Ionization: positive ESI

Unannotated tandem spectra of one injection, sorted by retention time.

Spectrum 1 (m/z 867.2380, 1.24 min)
445.1077:100 446.1152:21 447.1180:18 291.0901:14 550.0604:11 424.1304:11 479.1256:7 263.0893:7 863.1451:6 167.0696:6 292.0818:6 610.1005:5 183.0661:5 245.0887:5 652.6371:5 712.9930:5 131.0824:5 257.0464:5

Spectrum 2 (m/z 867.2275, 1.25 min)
445.1059:100 446.1127:44 292.0884:13 423.1336:10 849.4002:9 291.0817:8 424.1382:8 646.6686:7 271.0830:7 384.1577:7 637.4841:6 538.1294:6 279.0678:5 672.1315:5 293.0927:5 311.0514:5 314.8832:5 450.6861:5

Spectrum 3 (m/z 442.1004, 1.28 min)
225.1033:100 223.0950:67 291.0791:65 241.1438:59 218.0462:54 385.2122:46 366.9372:45 436.2107:43 354.0470:42 189.0037:39 225.1311:39 239.0932:39 203.0036:38 265.0712:38 159.0837:35 243.0710:33 175.0257:32 285.0665:32

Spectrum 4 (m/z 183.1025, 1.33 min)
183.0988:100 125.0585:38 165.0887:37 137.0952:27 95.0870:16 155.1014:11 124.0833:9 123.0792:9 133.0363:8 138.0974:7 165.0512:7 159.9670:6 99.0420:6 93.0475:6 96.0879:6 125.1134:6 110.0361:6 141.0883:5

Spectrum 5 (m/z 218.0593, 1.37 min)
183.1001:100 167.1097:10 180.9654:9 181.0931:8 193.0344:8 165.0817:7 208.9964:6 113.0979:6 155.1043:5 166.0913:5 201.1025:5 171.0318:5 147.0824:5 184.1004:5

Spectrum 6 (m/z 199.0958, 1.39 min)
181.0860:100 199.0930:79 174.9740:15 121.0664:13 140.0426:13 84.0795:11 111.0779:11 125.0051:11 181.1237:11 183.1004:11 164.9948:10 188.0736:10 163.1487:9 165.0490:8 114.9688:8 166.0609:7 87.0425:7 155.0685:7

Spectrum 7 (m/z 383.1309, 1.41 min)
383.1324:100 183.0977:35 223.0932:33 139.0439:12 225.1073:9 165.0897:8 224.0895:8 123.0385:7 227.0843:7 300.0990:7 381.1704:7 244.9362:7 281.0896:7 209.0776:6 327.0450:6 291.1155:6 221.0769:6 292.0889:6

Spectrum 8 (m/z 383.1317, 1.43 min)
383.1333:100 223.0927:56 183.0999:32 184.1019:13 326.9859:12 381.2010:11 207.0724:11 117.0592:10 102.0642:9 247.0398:9 275.0062:9 93.9853:8 244.0662:8 264.1254:8 341.1257:8 215.9935:7 221.0819:7 223.7743:7

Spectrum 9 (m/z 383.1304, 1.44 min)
383.1330:100 223.0943:37 337.1746:12 183.0953:10 185.0659:6 142.0560:6 195.0952:6 222.0904:6 297.0804:6 368.2200:6 165.0671:5 191.0210:5 225.1058:5 191.1059:5 335.1464:5 82.0548:5 189.0511:5 311.0757:5

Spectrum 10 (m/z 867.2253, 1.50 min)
445.1114:100 446.1144:29 291.0851:11 292.0867:6 447.1193:5 139.0332:4 423.1267:4 424.1306:3 479.0939:3 653.1830:3 577.1308:2 653.6519:2 795.6837:2 645.6089:2 387.0699:2 173.0176:2 219.0063:2 445.3222:2

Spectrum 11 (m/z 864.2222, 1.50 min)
445.1093:100 291.0861:50 423.1291:19 292.0891:14 447.1049:8 446.1027:7 241.1341:5 165.0484:5 123.0421:5 285.0289:5 622.7040:5 245.0586:5 663.1707:4 479.0950:4 243.1053:4 654.1704:4 424.1462:4 536.1963:4

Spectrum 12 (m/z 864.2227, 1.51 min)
445.1105:100 291.0869:32 423.1298:23 446.1137:17 292.0906:8 165.0508:5 653.1536:4 139.0369:3 424.1361:3 441.1417:3 564.1762:3 479.0917:3 123.0399:2 247.0842:2 472.6795:2 147.0436:2 170.9949:2 251.0482:2

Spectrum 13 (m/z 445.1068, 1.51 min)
445.1099:100 291.0817:6 443.3313:6 223.1048:4 143.0706:4 230.1080:4 99.0384:4 277.0002:4 428.2462:4 281.0517:3 265.1061:3 292.0933:3 233.0405:3 241.1050:3 327.0172:3 251.0986:3 358.1263:3 181.0425:3

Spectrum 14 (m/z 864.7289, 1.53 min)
445.1091:100 291.0849:36 423.1297:22 446.1134:18 292.0839:13 139.0408:9 147.0422:6 654.1628:4 447.1251:3 551.1404:3 123.0504:3 424.1499:3 234.0366:3 293.1067:2 442.0926:2 479.0756:2 163.0378:2 197.0305:2

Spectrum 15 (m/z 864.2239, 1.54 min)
445.1091:100 291.0854:44 423.1287:18 446.1135:13 139.0386:13 424.1269:12 653.1710:8 653.6642:7 263.1208:6 474.7046:5 257.0401:4 443.0881:4 165.0603:4 623.1648:4 160.0245:3 479.0865:3 123.0444:3 291.0280:3

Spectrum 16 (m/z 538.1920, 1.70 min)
303.0850:100 435.1275:23 304.0952:19 151.0322:14 181.0437:11 290.0736:9 181.0791:9 281.1396:8 97.0256:8 243.1380:8 317.1242:7 436.1213:7 225.0088:7 317.0698:7 319.0458:7 279.0321:7 187.0653:6 469.1656:6

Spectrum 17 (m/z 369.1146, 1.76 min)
369.1194:100 367.1408:33 321.1228:28 207.0517:18 209.0834:16 367.0782:14 209.9361:11 327.0698:11 85.0261:10 163.0742:10 261.0643:10 322.1277:10 184.9887:9 349.0919:8 145.0868:8 167.0984:8 212.0703:8 164.0683:8

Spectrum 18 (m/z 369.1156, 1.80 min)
369.1176:100 185.0773:11 277.0954:11 223.0905:10 257.8646:8 135.1149:7 228.0192:7 205.0477:6 261.0648:6 324.2122:6 296.6860:6 367.1542:6 232.0973:6 253.7883:6 163.0118:5 361.1066:5 154.0267:5 192.0109:5

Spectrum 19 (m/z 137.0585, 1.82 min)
137.0577:100 122.0345:16 125.0355:11 121.1010:9 100.0209:7 94.0411:6 122.0718:5

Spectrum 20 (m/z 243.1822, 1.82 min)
243.1816:100 102.0890:18 109.0659:13 241.1016:11 191.1033:10 155.0754:9 141.0930:8 207.1404:8 167.0683:8 167.9085:8 141.0467:8 210.0357:8 84.0782:7 123.1148:7 206.1202:7 137.0943:7 165.0927:7 184.1709:7

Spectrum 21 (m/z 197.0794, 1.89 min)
151.0388:100 197.0803:91 125.0581:24 179.0703:21 152.0425:7 173.0710:6 126.0647:5 183.1447:5 191.0155:5 137.0925:5 162.0791:4 91.0388:4 143.0520:4 107.0880:4 151.0748:4 119.0445:3 181.0935:3 111.0350:3

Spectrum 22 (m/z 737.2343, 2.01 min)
498.1484:100 185.0791:35 499.1529:20 351.1043:19 517.1248:19 501.1515:11 403.0914:10 260.1461:8 153.0545:8 453.1295:7 268.0725:6 186.0853:5 446.0890:4 117.0695:4 313.0613:4 260.0687:4 244.0590:4 518.1166:4

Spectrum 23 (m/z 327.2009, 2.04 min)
327.2037:100 89.0595:91 133.0843:84 177.1107:45 107.0446:16 134.0865:11 221.1350:11 325.1622:11 283.1847:11 239.1499:7 151.0969:6 137.0187:6 178.1089:6 217.0556:5 274.0867:5 183.0779:5 84.0461:4 97.0258:4

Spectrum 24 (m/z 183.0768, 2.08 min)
183.0782:100 139.0496:16 154.0664:15 99.0782:14 119.0996:12 117.0375:12 137.0579:11 170.0569:10 97.9912:9 161.0623:9 173.0381:9 138.0463:8 140.9507:8 161.0096:8 113.0678:7 136.0519:7 123.0427:7 160.0739:7

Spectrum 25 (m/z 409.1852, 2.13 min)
409.1877:100 391.1876:13 223.0938:8 407.1952:5 220.1229:3 241.1362:2 392.2030:2 225.1038:2 221.0779:2 209.0801:2 343.1172:2 294.0934:2 145.0332:2 347.2124:2 270.1416:2 210.0795:2 123.0423:2 155.0796:2

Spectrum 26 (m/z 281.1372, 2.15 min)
281.1345:100 248.0948:5 265.1202:5 95.0843:5 261.0671:5 147.0662:4 81.0703:4 207.0253:4 169.0818:4 157.1020:4 232.9300:4 240.0213:4 237.0921:4 270.0709:4 151.0397:3 203.0614:3 223.0744:3 237.1425:3

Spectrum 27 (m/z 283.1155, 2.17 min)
283.1153:100 265.1422:43 281.1321:42 225.1033:18 221.0871:17 281.0997:14 191.0472:12 185.0965:11 226.1155:11 138.0942:11 164.1118:11 137.0216:9 85.0290:9 125.0520:9 209.1473:9 232.1317:9 176.0710:8 188.1464:8

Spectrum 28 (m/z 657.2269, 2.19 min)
271.0301:100 156.0099:39 272.0356:10 273.0273:9 207.1364:5 409.1840:4 116.0240:2 158.0130:2 149.0945:2 595.3465:1 410.1947:1 129.0667:1 208.1407:1 169.0998:1 372.2161:1 563.0594:1 592.5057:1 107.0849:1

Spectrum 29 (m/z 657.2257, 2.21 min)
271.0305:100 156.0101:37 272.0329:13 409.1719:6 273.0254:4 208.1411:4 158.0074:4 207.1400:3 387.2007:3 171.1029:3 157.0141:2 131.0855:2 386.2372:2 384.1917:2 224.0739:2 269.1295:2 411.1876:2 250.1838:2

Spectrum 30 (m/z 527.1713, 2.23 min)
527.1747:100 283.1501:26 281.1302:13 220.0745:11 156.0133:11 255.1157:9 329.0835:9 267.1535:7 271.0276:7 279.1155:6 283.1053:6 467.1604:5 347.1297:5 383.1279:5 525.2374:5 465.1599:5 496.1664:5 284.1584:4
